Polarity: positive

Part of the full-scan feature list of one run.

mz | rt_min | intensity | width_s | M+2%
904.590 | 1.44 | 1.9e6 | 11 | -
790.561 | 1.44 | 1.5e6 | 11 | 49
84.508 | 1.44 | 1.1e6 | 6 | -
627.534 | 1.44 | 7.9e5 | 14 | 26
838.559 | 1.44 | 7.3e5 | 12 | -
836.544 | 1.44 | 6.8e5 | 11 | -
788.544 | 1.44 | 6.8e5 | 9 | -
902.393 | 1.46 | 2.0e6 | 11 | 17
752.556 | 1.46 | 1.9e6 | 51 | 26
724.526 | 1.46 | 1.8e6 | 33 | 18
885.366 | 1.46 | 1.3e6 | 12 | -
869.371 | 1.46 | 9.0e5 | 9 | 19
886.401 | 1.46 | 5.7e5 | 11 | -
122.096 | 1.46 | 5.6e5 | 286 | -
81.394 | 1.49 | 1.9e6 | 6 | -
766.536 | 1.49 | 1.7e6 | 26 | -
796.582 | 1.49 | 1.0e6 | 32 | -
654.331 | 1.49 | 7.3e5 | 12 | -
786.599 | 1.51 | 5.3e7 | 24 | -
810.598 | 1.51 | 2.3e7 | 21 | -
788.613 | 1.51 | 2.3e7 | 39 | 11
808.583 | 1.51 | 2.2e7 | 20 | -
784.583 | 1.51 | 1.5e7 | 20 | -
391.284 | 1.51 | 8.1e6 | 20 | -
832.584 | 1.51 | 7.5e6 | 18 | -
834.599 | 1.51 | 6.7e6 | 20 | -
796.619 | 1.51 | 6.5e6 | 32 | 26
794.603 | 1.51 | 5.9e6 | 20 | -
806.568 | 1.51 | 5.6e6 | 20 | -
836.613 | 1.51 | 5.1e6 | 20 | -
746.568 | 1.51 | 4.3e6 | 38 | 15
830.568 | 1.51 | 3.8e6 | 15 | -
768.551 | 1.51 | 3.8e6 | 39 | 25
772.619 | 1.51 | 3.0e6 | 30 | -
87.399 | 1.51 | 2.9e6 | 10 | -
856.582 | 1.51 | 2.4e6 | 15 | -
854.567 | 1.51 | 2.0e6 | 15 | -
744.553 | 1.51 | 2.0e6 | 39 | -
766.572 | 1.51 | 1.9e6 | 24 | -
774.598 | 1.51 | 1.9e6 | 38 | 11
